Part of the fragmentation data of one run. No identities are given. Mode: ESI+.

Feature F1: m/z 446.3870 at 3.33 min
mz,intensity
446.3832,100
59.0641,24
405.2216,19
411.3574,13
411.2844,12
405.3096,11
429.3243,11
429.3839,9
270.3130,5
313.2710,5
405.2852,4
429.2859,4
364.2573,4
323.2164,4
88.1169,3
405.2369,3
60.0677,3
139.1155,2
405.3471,2
411.2514,1
311.2985,1
245.1470,1
60.0579,1

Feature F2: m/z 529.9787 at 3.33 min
mz,intensity
529.9825,100
256.2632,15
473.9149,13
140.1427,7
417.2997,2
58.0666,2
417.8410,1
417.2798,1
528.2806,1
417.8684,1

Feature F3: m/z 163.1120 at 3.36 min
mz,intensity
163.1099,100
107.0489,71
77.0413,31
135.0865,28
105.0371,17
102.0940,10
146.0906,10
120.0785,9
79.0621,4
147.0980,3
89.0603,2

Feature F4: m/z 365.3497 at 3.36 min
mz,intensity
365.3493,100
308.3301,19
334.3048,8
306.3166,4
324.2228,3
320.2909,3
149.1413,3
149.0224,2
347.3233,1
305.1383,1
305.2000,1
289.2818,1
264.1445,1
218.0425,1
58.0324,1
58.0684,1

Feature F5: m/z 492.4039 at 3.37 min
mz,intensity
102.1291,100
475.2943,7
432.2342,6
475.3363,6
251.0462,6
363.1908,5
149.0228,5
419.2312,5
270.3293,4
307.1066,3
60.0835,3
363.1657,2
86.0996,2
101.1100,2
475.3086,1
419.2558,1
391.2831,1

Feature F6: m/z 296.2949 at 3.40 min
mz,intensity
149.0230,100
279.1589,22
205.0848,18
296.2936,15
121.0280,3

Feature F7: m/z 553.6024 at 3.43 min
mz,intensity
270.3156,100
553.6033,16
184.0721,2

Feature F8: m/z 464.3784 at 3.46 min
mz,intensity
464.3843,100
423.3238,21
74.0980,9
306.2709,3
124.9979,3
184.0741,3
447.3367,1
391.2911,1
180.9751,1
270.3103,1
166.0516,1
441.3380,1
86.1027,1
429.3513,1
429.0999,1
406.3412,1
404.2402,1
358.2840,1

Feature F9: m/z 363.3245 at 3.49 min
mz,intensity
363.3203,100
251.1975,28
149.0219,11
209.1493,8
328.2922,6
346.3030,6
251.0544,6
247.1339,3
242.9998,3
204.9365,3
328.2513,2
328.2692,2
306.3013,2
300.9937,2
257.0251,1
251.0467,1
57.0731,1
209.1621,1
187.1199,1
310.2403,1
255.1357,1

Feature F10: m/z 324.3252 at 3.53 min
mz,intensity
324.3264,100
279.1611,12
149.0235,10
205.0871,9
242.2429,4
307.1804,2
306.2734,2
307.2351,2
306.2849,1
282.1801,1
279.1015,1
100.0715,1
131.0672,1
282.1386,1
100.0808,1
139.0236,1
59.0586,1
306.3189,1
128.9533,1
282.2845,1

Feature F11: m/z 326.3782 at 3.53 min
mz,intensity
326.3780,100
268.2995,16
285.1663,5
310.3091,5
309.2248,5
285.2986,4
58.0689,3
88.1114,2
242.2864,2
309.2826,2
200.2025,1
155.0330,1
57.0731,1
85.1046,1
240.2625,1
284.2932,1
69.0740,1
193.0760,1
117.0886,1
252.1586,1

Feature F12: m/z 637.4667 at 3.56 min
mz,intensity
637.4655,100
340.3542,13
628.9522,8
133.0875,5
628.9663,5
298.3152,4
628.9290,3
270.3084,3
327.0791,3
177.1148,3
89.0625,2
312.3699,2
328.0867,2
620.5212,2
619.4212,2
574.3286,1
555.2596,1
413.2841,1
602.4543,1
301.1385,1
280.1636,1
184.0750,1
601.2614,1
265.1614,1
577.3770,1
496.4056,1
59.0645,1
339.3294,1

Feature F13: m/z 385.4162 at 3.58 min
mz,intensity
88.1136,100
385.4135,46
298.3103,17
368.3523,3
284.2923,2
299.3188,2
367.3268,1
368.3897,1
368.3695,1

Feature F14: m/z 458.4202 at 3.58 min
mz,intensity
458.4145,100
88.1135,48
441.2935,18
441.3307,16
339.3341,14
371.3710,13
398.2988,10
423.3003,9
121.0654,8
153.0167,7
354.2657,6
324.2359,6
417.2981,5
296.3299,5
441.3794,4
441.3131,4
441.3613,4
247.0998,4
201.1635,4
315.1754,3
171.0334,3
441.2827,3
441.3954,3
423.2015,3
399.2613,3
398.2776,3
85.1084,2
296.3492,2

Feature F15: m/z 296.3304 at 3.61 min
mz,intensity
296.3320,100
149.0240,86
279.1584,17
205.0853,14
121.0300,2
97.1025,1
83.0875,1
57.0742,1
69.0727,1
55.0586,1

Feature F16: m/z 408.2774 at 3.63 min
mz,intensity
149.0238,100
391.2838,78
167.0341,15
279.1612,9
348.2602,4
113.1336,4
261.1441,4
71.0865,3
351.3441,2
121.0274,2
57.0731,2
221.1743,1
391.3412,1

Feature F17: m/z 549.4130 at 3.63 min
mz,intensity
549.4164,100
540.9053,35
271.3211,15
270.3171,13
489.2604,12
89.0626,7
406.2581,6
177.1099,6
133.0854,5
317.1142,5
489.2343,5
341.3351,4
243.1503,4
265.1590,3
547.3581,2
532.3743,2
221.1397,2
459.2792,2
204.9807,1
87.0435,1
317.0974,1
507.2848,1
309.2029,1

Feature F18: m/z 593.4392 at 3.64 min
mz,intensity
593.4409,100
284.2957,98
296.3322,31
279.1589,22
298.3179,21
584.9241,17
205.0881,14
298.2998,11
149.0251,10
296.3040,9
133.0798,7
310.3047,7
576.4481,5
591.5487,3
117.0897,1
341.3545,1

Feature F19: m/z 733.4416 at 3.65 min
mz,intensity
716.4218,100
191.1432,47
698.4208,36
698.3982,27
642.3658,21
410.1844,14
716.4590,11
508.2978,10
435.3505,9
604.3144,8
285.1474,8
207.1375,6
135.0900,4
184.0729,3
548.2335,3
207.1282,2
135.0831,1

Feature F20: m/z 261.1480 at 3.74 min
mz,intensity
98.9759,100
135.0825,92
141.0048,63
160.0001,63
99.9784,56
158.9945,42
191.1422,37
243.1851,21
107.0531,21
160.0376,17
59.0641,10

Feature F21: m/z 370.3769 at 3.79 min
mz,intensity
352.3924,100
59.0624,27
353.3395,19
310.3190,18
254.2770,17
312.3293,16
314.3058,15
353.3198,13
353.3546,11
352.3642,11
97.1060,9
325.3352,7
317.3388,5
88.1113,4
338.3448,4
325.3149,4
268.1312,3
102.0953,3
93.0683,3
83.0498,3

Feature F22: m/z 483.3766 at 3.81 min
mz,intensity
483.3773,100
474.8643,53
133.0879,9
177.1142,8
340.2094,8
415.2535,7
466.3578,6
89.0588,5
425.4207,4
349.2415,3
459.2831,3
221.1373,3
265.1574,3
341.3428,3
57.0777,2
385.3657,2
353.2123,2
243.1583,2
348.7213,2
481.8253,2
465.3681,2
396.3989,1
59.0643,1
124.0803,1
329.3624,1
199.1299,1
88.1147,1
473.3506,1

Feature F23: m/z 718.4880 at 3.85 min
mz,intensity
701.4319,100
191.1421,83
192.1447,34
645.3730,30
589.3071,8
135.0797,7
533.2480,6
149.0948,5
328.3555,4
411.1728,3
644.3718,3
163.1474,3
410.1755,3
136.0851,3
700.4326,3
509.2794,2
269.1547,2
588.3024,2
150.0982,2
532.2473,1
532.2323,1
716.1710,1
325.2163,1

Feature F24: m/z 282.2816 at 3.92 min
mz,intensity
282.2802,100
151.0262,11
152.0313,9
150.0273,7
180.9812,6
264.2676,5
214.2170,3
100.0746,3
219.0840,2
265.1072,2
122.0322,2
207.0860,2
55.0593,1
247.1562,1
240.9799,1
151.0471,1
149.0268,1
83.0909,1
110.0957,1
149.0223,1
81.0788,1
208.0896,1
96.0970,1
69.0704,1
68.0524,1
154.0450,1

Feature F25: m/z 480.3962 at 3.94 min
mz,intensity
480.3930,100
88.1141,48
284.3328,24
89.1165,16
167.9939,11
339.2961,9
445.3641,7
463.4013,7
462.2637,6
462.2410,5
463.3732,4
462.2517,3
90.1176,3
422.3807,3
263.2399,3
445.4218,2
143.1116,1
90.0679,1
439.3286,1
169.9948,1
339.2780,1
59.0628,1
351.3590,1

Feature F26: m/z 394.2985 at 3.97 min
mz,intensity
394.2986,100
150.0276,22
151.0289,17
149.0237,16
377.2660,15
284.3271,12
169.0403,12
59.0626,9
152.0341,7
282.1664,5
168.0428,3
116.1481,2
167.0321,2
281.1541,2
273.9650,1
273.9930,1
271.9642,1
114.1364,1
72.0968,1
71.0866,1
71.0984,1
358.3105,1
195.1226,1
170.0440,1
71.0942,1
58.0775,1
116.1431,1
111.0512,1

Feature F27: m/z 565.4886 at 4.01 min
mz,intensity
285.3356,100
286.3395,67
284.3315,53
565.4962,45
287.3429,27
503.3420,2
284.2821,2
280.1020,2

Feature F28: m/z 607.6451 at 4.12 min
mz,intensity
284.3311,100
607.6503,26
324.3241,10
184.0736,6
285.3326,3
185.0752,2

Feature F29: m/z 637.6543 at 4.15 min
mz,intensity
284.3307,100
637.6604,34
285.3360,6
354.3755,3
354.3330,3
340.3418,2
354.3629,1
469.7937,1
620.3528,1
620.5040,1
394.2999,1

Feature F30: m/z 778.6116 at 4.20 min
mz,intensity
371.3152,100
391.2835,44
388.3412,37
778.6140,29
259.1918,14
129.0546,9
149.0244,8
241.1800,8
284.3348,7
413.2711,5
147.0643,5
605.5643,5
593.5018,4
279.1586,4
167.0363,3
261.1481,2
408.3117,2
370.1342,1
718.3659,1
111.0452,1
191.1539,1
413.2517,1
575.4964,1
393.2956,1

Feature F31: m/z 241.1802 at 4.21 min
mz,intensity
98.9763,100
140.0022,76
159.0369,12
181.0340,12
180.9804,12
158.9960,9
54.9884,7
180.9944,7
158.0158,6
200.0660,5
158.9904,3
159.0020,3
133.1073,1

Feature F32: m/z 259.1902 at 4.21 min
mz,intensity
158.0110,100
98.9783,37
242.1431,8
175.1320,6
55.0575,5
242.1322,4
218.0489,4
199.0585,3

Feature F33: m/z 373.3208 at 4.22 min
mz,intensity
373.3199,100
356.3204,44
129.0584,42
313.3258,27
130.0608,22
101.0670,16
131.0600,13
102.0669,12
271.9441,10
260.1887,9
259.1924,9
111.0477,8
109.0979,8
315.3372,7
135.0785,7
59.0624,7
261.1880,6
112.0477,6
69.0730,3
149.0682,2
57.0750,1

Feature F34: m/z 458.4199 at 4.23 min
mz,intensity
458.4209,100
88.1137,85
441.3161,12
398.2967,7
402.2107,6
441.3965,4
423.3549,3
88.0794,3
398.3178,3
315.1730,2
416.3376,2
379.3518,2
376.3257,2
153.0193,2
285.3325,2
351.3464,1
165.0909,1
291.2417,1
441.3712,1
440.4453,1
387.2216,1
89.0620,1
349.2976,1
85.1033,1
284.3308,1

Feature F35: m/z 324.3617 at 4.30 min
mz,intensity
324.3615,100
149.0243,12
279.1602,10
205.0868,4
289.1646,2
97.1009,1
83.0878,1
279.0945,1

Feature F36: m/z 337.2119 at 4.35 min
mz,intensity
59.0635,100
279.1002,11
320.2967,4
201.0499,2
128.9559,1
216.9415,1
125.0976,1

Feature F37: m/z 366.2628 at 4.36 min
mz,intensity
88.1135,100
366.2643,32
348.3284,9
296.3305,4
279.0931,4
324.3271,3
338.3451,3
110.0598,3
88.0805,1
282.1900,1

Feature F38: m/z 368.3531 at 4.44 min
mz,intensity
350.3771,100
368.3492,92
350.3429,64
88.1134,21
89.1145,16
312.3215,15
310.3542,12
282.3112,10
98.1004,9
310.3387,8
112.0759,7
294.2756,7
199.9602,7
281.1685,5
340.3575,5
55.0578,4
112.0844,4
84.0922,3

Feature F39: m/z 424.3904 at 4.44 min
mz,intensity
424.3844,100
407.3975,60
338.3289,30
407.3323,27
406.4005,26
366.3757,25
323.2336,18
239.1506,15
97.0750,13
87.0516,12
59.0612,8
59.0667,8
59.0728,8
407.3614,7
388.3397,6
336.3264,6

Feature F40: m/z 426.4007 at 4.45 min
mz,intensity
88.1143,100
409.3795,76
409.4149,70
366.3412,38
349.3351,38
338.3402,37
408.3701,33
391.3541,32
89.1177,29
360.3392,21
89.0789,21
296.3235,19
138.0590,16
83.0870,10
353.3633,9
408.4195,8
211.1806,7
57.0737,6
114.0908,5
409.3265,5
409.3437,5
348.3256,5
67.0549,4
139.0605,3
55.0531,2

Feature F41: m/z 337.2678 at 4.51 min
mz,intensity
59.0636,100
321.3139,10
303.3029,9
279.0876,8
254.2532,3
240.2457,3
205.1867,3
279.1112,2
221.2252,2
321.2997,2
111.1196,1

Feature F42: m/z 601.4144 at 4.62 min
mz,intensity
601.4146,100
129.1027,55
87.0567,17
495.2959,6
129.1386,2
415.2461,1
584.4601,1
473.3133,1

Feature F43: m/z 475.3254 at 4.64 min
mz,intensity
475.3253,100
363.1996,48
419.2608,39
362.1950,32
306.1344,13
418.2590,12
307.1359,12
250.0721,7
361.1934,5
251.0719,4
305.1330,4
249.0657,3
155.0220,1
473.8231,1
417.2493,1
270.3135,1
362.0385,1

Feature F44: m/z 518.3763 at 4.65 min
mz,intensity
518.3722,100
473.3168,74
361.1913,40
417.2551,34
305.1276,10
249.0633,3
381.3000,2
360.3217,2
441.3037,1
361.2306,1
516.7093,1
471.8169,1
159.0658,1

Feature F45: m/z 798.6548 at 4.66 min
mz,intensity
798.6579,100
391.2839,31
473.3184,27
326.3757,19
326.3417,17
417.2637,7
326.2870,6
780.5573,6
149.0226,4
781.6040,4
417.2417,3
167.0293,3
361.2044,3
184.0759,3
261.1445,2
279.1606,2
361.1821,2
780.5321,2
780.5870,2
305.1375,2
325.3550,1
380.4277,1
718.5557,1
279.1753,1
521.4493,1

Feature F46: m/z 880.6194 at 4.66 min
mz,intensity
695.5016,100
473.3168,45
490.3426,12
417.2551,4
880.6161,3
361.1961,2
385.2753,2
695.6411,1
398.2584,1

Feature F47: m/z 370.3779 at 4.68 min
mz,intensity
370.3800,100
59.0639,60
312.3258,27
352.4037,7
282.3180,4
353.3323,2
353.3138,2
352.3464,2
201.9580,1
338.1253,1
173.0933,1
310.3215,1
62.0647,1
59.0858,1
353.3464,1

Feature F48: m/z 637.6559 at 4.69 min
mz,intensity
621.3076,100
326.3390,34
509.1837,23
326.3795,16
565.2420,15
453.1495,5
637.6471,4
312.3362,3
270.3236,3
326.2753,3
312.3159,3
279.1216,2
620.5001,2
88.1084,1
298.3186,1
271.1907,1

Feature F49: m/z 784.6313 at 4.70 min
mz,intensity
784.6285,100
473.3195,94
417.2541,27
361.1883,18
489.3154,5
312.3520,4
473.3579,4
394.3098,3
599.4967,3
305.1278,2
312.3685,2
414.2661,2
413.2626,2
249.0673,2
726.4883,2
312.3263,1
184.0693,1
393.2983,1
767.4464,1
311.3511,1
184.0811,1
505.4308,1

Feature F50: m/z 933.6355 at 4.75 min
mz,intensity
933.6255,100
622.3249,72
621.2987,41
873.4073,29
622.2944,20
518.1604,16
312.3347,13
313.3120,9
313.3320,9
621.3174,8
813.4525,6
621.3342,5
312.3167,4
312.3583,4
889.8688,3
313.1578,3
518.1848,2

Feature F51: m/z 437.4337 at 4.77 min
mz,intensity
437.4371,100
377.1274,45
420.3174,28
261.0420,20
392.2832,12
149.0223,11
217.0518,11
88.1147,8
392.3050,6
150.0298,5
350.3256,5
420.4169,5
395.1438,5
377.2897,5
419.4245,4
401.4083,4
396.3034,3
279.0453,3
165.1652,3
420.3760,3
57.0760,3
377.3044,3
419.3840,2
125.1372,2
280.1685,2
123.1168,2
276.1723,2
256.9667,2

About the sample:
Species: Mus musculus
Time: 16 weeks of age
Treatment: high-fat diet plus streptozotocin
Strain: C57BL/6
Material: dorsal root ganglia
Title: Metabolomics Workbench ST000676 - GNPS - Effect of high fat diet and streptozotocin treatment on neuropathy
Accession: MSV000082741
